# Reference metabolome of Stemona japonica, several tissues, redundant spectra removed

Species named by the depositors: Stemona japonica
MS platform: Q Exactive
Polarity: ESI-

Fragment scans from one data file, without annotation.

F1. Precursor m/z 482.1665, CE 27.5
61.9883[1.00]

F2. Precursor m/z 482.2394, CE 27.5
454.1212[0.46], 399.0501[0.28], 125.0245[0.93], 93.0343[0.30], 89.9977[0.26]
88.0663[0.29], 78.9589[0.44], 61.9882[1.00], 59.0137[0.41]

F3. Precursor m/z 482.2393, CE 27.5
450.1519[0.02], 422.2180[0.05], 408.2040[0.03], 276.0958[0.05], 275.0919[0.03]
232.1052[0.03], 192.0592[0.04], 191.0560[0.10], 188.0796[0.03], 187.0768[0.03]
173.0455[0.02], 139.0404[0.03], 116.9288[0.02], 99.9260[0.02], 71.0138[0.03]
61.9883[0.09], 59.0138[1.00]

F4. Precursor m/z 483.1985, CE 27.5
137.0249[0.02], 61.9883[1.00]

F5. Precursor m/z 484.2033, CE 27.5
61.9883[1.00]

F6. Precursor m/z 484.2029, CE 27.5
278.1265[0.04], 277.1227[0.02], 206.0538[0.05], 205.0503[0.06], 191.0310[0.02]
190.0270[0.05], 146.0824[0.04], 61.9883[1.00]

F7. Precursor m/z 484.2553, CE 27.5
305.8308[0.54], 228.7730[0.51], 212.8178[0.53], 114.0144[0.43], 61.9881[1.00]
59.0138[0.57]

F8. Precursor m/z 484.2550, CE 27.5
134.0694[0.24], 65.9056[0.29], 61.9882[0.66], 59.0137[1.00]

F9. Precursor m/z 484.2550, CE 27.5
89.0653[0.17], 82.9331[0.14], 61.9882[1.00], 59.0137[0.63]

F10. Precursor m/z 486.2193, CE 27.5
61.9883[1.00]

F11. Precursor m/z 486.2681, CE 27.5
486.2690[0.18], 338.2210[0.06], 337.2172[1.00], 187.1127[0.02], 163.1126[0.03]
88.0404[0.56]

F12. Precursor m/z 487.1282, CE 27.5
487.1272[0.44], 469.1162[0.16], 451.1062[0.16], 242.9589[0.02], 211.0615[0.05]
184.9549[0.03], 181.0508[0.03], 163.0400[0.03], 142.9444[0.02], 141.9363[0.03]
116.9286[0.67], 115.9208[0.98], 101.9339[0.03], 100.9336[1.00], 99.9258[0.18]
99.0087[0.03], 71.0137[0.02], 59.0138[0.03]

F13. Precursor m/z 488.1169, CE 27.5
488.1169[0.05], 374.0851[0.14], 213.0361[0.03], 212.0328[1.00], 177.0430[0.12]
153.0169[0.06], 146.0612[0.12], 145.0533[0.26], 113.0245[0.05]

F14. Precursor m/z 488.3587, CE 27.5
350.1585[0.43], 314.3881[0.46], 230.2836[0.42], 174.0693[0.43], 95.0158[0.42]
69.9192[0.41], 69.9159[1.00], 64.9359[0.39], 61.9885[0.96]

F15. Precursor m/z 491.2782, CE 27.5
352.6630[0.48], 198.1106[0.48], 96.9598[0.68], 62.0507[0.43], 61.9884[1.00]

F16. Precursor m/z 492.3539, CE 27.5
61.9883[1.00]

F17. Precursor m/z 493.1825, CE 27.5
61.9883[1.00]

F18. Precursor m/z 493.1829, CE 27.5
61.9883[1.00], 59.0138[0.02]

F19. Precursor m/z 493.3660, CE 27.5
458.7144[0.51], 364.6010[0.43], 251.7032[0.39], 230.6923[0.43], 152.3892[0.39]
150.8329[0.44], 133.2412[0.41], 114.7531[0.51], 98.2200[0.70], 83.1823[0.42]
73.5230[0.45], 69.8431[0.47], 69.8399[1.00]

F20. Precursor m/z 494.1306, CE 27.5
61.9883[1.00], 59.0138[0.03]

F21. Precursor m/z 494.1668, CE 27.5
61.9883[1.00], 59.0138[0.04]

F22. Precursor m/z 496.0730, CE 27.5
433.0768[0.22], 301.0342[0.04], 300.0272[0.21], 271.0243[0.08], 255.0294[0.05]
120.0124[0.07], 61.9883[1.00], 59.0138[0.02]

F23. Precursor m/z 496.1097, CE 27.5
61.9883[1.00]

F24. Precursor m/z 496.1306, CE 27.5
61.9883[1.00]

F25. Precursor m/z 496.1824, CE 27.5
78.9592[0.02], 61.9883[1.00]

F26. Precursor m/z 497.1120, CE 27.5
152.9955[0.03], 61.9883[1.00]

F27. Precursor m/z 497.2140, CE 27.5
335.1035[0.06], 291.1135[0.04], 146.0611[0.06], 132.0455[0.07], 121.0295[0.03]
61.9883[1.00]

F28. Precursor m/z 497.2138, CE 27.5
61.9883[1.00]

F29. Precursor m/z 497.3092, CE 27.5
415.3062[0.13], 364.2543[0.04], 363.2514[1.00], 341.2694[0.12], 323.2589[0.08]
315.2297[0.04], 313.2144[0.02], 295.2643[0.09], 279.2691[0.18], 80.9168[0.06]
59.0138[0.03]

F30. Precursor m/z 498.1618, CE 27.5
61.9883[1.00]

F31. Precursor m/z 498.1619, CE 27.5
61.9883[1.00]

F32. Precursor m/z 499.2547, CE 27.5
59.0138[1.00]

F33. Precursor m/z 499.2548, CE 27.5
59.0138[1.00]

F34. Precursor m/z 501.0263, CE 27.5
360.0161[0.02], 359.0146[0.60], 343.0348[0.03], 217.0029[1.00], 201.0255[0.31]
174.9924[0.24], 157.0358[0.04], 59.0138[0.89]

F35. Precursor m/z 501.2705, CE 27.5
59.0138[1.00]

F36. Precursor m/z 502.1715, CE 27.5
389.8506[0.81], 255.1032[0.75], 238.2918[0.66], 195.9100[0.70], 61.9882[1.00]
60.9773[0.66]

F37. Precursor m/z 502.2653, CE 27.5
61.9883[1.00]

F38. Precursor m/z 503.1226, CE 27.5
117.9286[0.02], 116.9286[1.00], 99.9259[0.09]

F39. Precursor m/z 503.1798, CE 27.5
96.9601[1.00], 79.9574[0.03], 78.9590[0.04]

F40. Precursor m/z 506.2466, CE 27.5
61.9883[1.00]

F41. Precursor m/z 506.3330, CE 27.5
61.9883[1.00]

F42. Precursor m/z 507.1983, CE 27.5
61.9883[1.00]

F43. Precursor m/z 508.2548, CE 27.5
59.0138[1.00]

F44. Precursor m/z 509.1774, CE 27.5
61.9883[1.00]

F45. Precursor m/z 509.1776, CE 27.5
61.9883[1.00], 59.0137[0.03]

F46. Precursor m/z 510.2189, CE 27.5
61.9883[1.00]

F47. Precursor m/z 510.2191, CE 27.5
191.0563[0.03], 61.9883[1.00]

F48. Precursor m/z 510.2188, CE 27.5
191.0559[0.03], 61.9883[1.00]

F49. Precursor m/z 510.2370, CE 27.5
510.2354[0.26], 453.2800[0.03], 452.2779[0.59], 256.2354[0.03], 255.2327[1.00]
214.0504[0.02], 196.0386[0.10], 140.0117[0.05], 78.9591[0.19], 61.9883[0.05]

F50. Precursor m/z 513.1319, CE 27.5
495.2032[0.03], 453.1899[0.04], 423.1441[0.03], 339.1190[0.02], 309.1132[0.05]
279.0659[0.03], 207.0656[0.02], 191.0556[0.04], 137.0244[1.00], 93.0346[0.41]
84.9508[0.04], 82.9541[0.15], 61.9883[0.09], 57.0215[0.02], 53.0375[0.02]

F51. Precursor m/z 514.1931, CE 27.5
61.9883[1.00]

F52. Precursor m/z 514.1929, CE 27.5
61.9883[1.00]

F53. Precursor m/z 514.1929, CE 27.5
61.9883[1.00]

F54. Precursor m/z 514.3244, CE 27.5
61.9883[1.00]

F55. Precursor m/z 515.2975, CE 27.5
61.9883[1.00]

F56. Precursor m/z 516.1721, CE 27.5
61.9883[1.00]

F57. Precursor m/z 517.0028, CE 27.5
374.9918[0.62], 359.0144[0.15], 343.0368[0.04], 217.0028[1.00], 202.0273[0.02]
201.0253[0.19], 174.9924[0.32], 59.0138[0.75]

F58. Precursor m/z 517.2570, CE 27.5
517.2549[0.41], 448.7845[0.03], 429.9890[0.02], 320.2318[0.04], 319.2273[1.00]
220.0065[0.02], 217.0040[0.04], 197.0219[0.08], 154.0256[0.02], 96.8984[0.02]
61.9879[0.04], 59.0136[0.03]

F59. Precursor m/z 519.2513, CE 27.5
461.2651[0.26], 443.3352[0.24], 369.2986[0.19], 307.2992[0.19], 307.0769[0.09]
303.2044[0.09], 279.2332[1.00], 222.0069[0.10], 211.0636[0.10], 175.0405[0.12]
152.9954[0.29], 78.9590[0.33], 61.9882[0.13]

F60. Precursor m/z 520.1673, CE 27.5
329.1407[0.02], 120.0125[0.07], 82.9542[0.02], 71.0139[0.02], 69.0799[0.03]
61.9883[1.00], 59.0138[0.05]

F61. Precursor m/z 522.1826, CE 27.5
345.1563[0.02], 330.1426[0.45], 329.1390[0.20], 193.0852[0.02], 192.0792[0.02]
183.1024[0.13], 179.0670[0.02], 178.0635[0.05], 177.0560[0.02], 176.0800[0.05]
175.0763[0.09], 161.0580[0.05], 160.0529[0.09], 159.0451[0.02], 71.0139[0.02]
61.9883[1.00], 59.0138[0.03]

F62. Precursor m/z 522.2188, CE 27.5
373.2211[0.02], 61.9883[1.00], 59.0138[0.33]

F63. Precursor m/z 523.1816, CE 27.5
479.1936[0.05], 257.1183[0.19], 242.0947[0.13], 151.0764[0.07], 136.0530[0.04]
135.0450[0.04], 101.0245[0.03], 82.9542[1.00], 73.0294[0.04], 71.0137[0.02]
66.9591[0.02], 59.0138[0.07]

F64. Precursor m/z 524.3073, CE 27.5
61.9883[1.00]

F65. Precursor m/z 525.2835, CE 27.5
504.2582[0.64], 417.7976[0.81], 353.3497[0.59], 242.2375[0.65], 222.7686[0.54]
207.1953[0.58], 192.8465[0.64], 144.8352[0.64], 87.9453[0.56], 68.9273[0.59]
61.9883[1.00], 59.0138[0.79]

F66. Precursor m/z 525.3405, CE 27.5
443.3375[0.11], 392.2868[0.04], 391.2827[1.00], 369.3005[0.13], 351.2896[0.08]
343.2608[0.03], 341.2466[0.02], 323.2953[0.10], 307.3002[0.18], 99.9259[0.02]
80.9168[0.09], 59.0137[0.03]

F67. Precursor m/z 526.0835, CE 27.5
464.0911[0.04], 463.0881[1.00], 301.0352[0.36], 300.0273[0.90], 272.0308[0.02]
271.0247[0.44], 255.0298[0.21], 254.0223[0.02], 243.0298[0.09], 178.9995[0.04]
163.0035[0.02], 151.0034[0.08], 121.0299[0.02], 113.0246[0.02], 101.0241[0.02]
71.0139[0.02], 61.9883[0.19], 59.0138[0.07]

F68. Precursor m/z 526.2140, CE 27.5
61.9883[1.00]

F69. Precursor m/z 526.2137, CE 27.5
61.9883[1.00]

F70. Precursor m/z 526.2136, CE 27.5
61.9883[1.00]

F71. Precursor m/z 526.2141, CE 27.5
61.9883[1.00]

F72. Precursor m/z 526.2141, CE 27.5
61.9883[1.00]

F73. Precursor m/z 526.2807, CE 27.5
452.8167[0.43], 365.7072[0.40], 326.3888[0.42], 239.2003[0.44], 152.9956[1.00]
97.9852[0.41], 94.9252[0.71], 92.9280[0.81], 78.9953[0.34], 78.9591[0.52]

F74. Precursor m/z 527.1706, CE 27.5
527.1669[1.00], 406.1045[0.50], 323.0930[0.09], 285.0403[0.25], 269.0820[0.40]
257.1149[0.06], 257.0802[0.97], 257.0440[0.29], 255.1007[0.06], 241.0870[0.10]
241.0509[0.37], 229.0871[0.14], 229.0515[0.09], 213.0558[0.15], 185.0604[0.15]
169.0646[0.05], 136.0166[0.22], 108.0217[0.30]
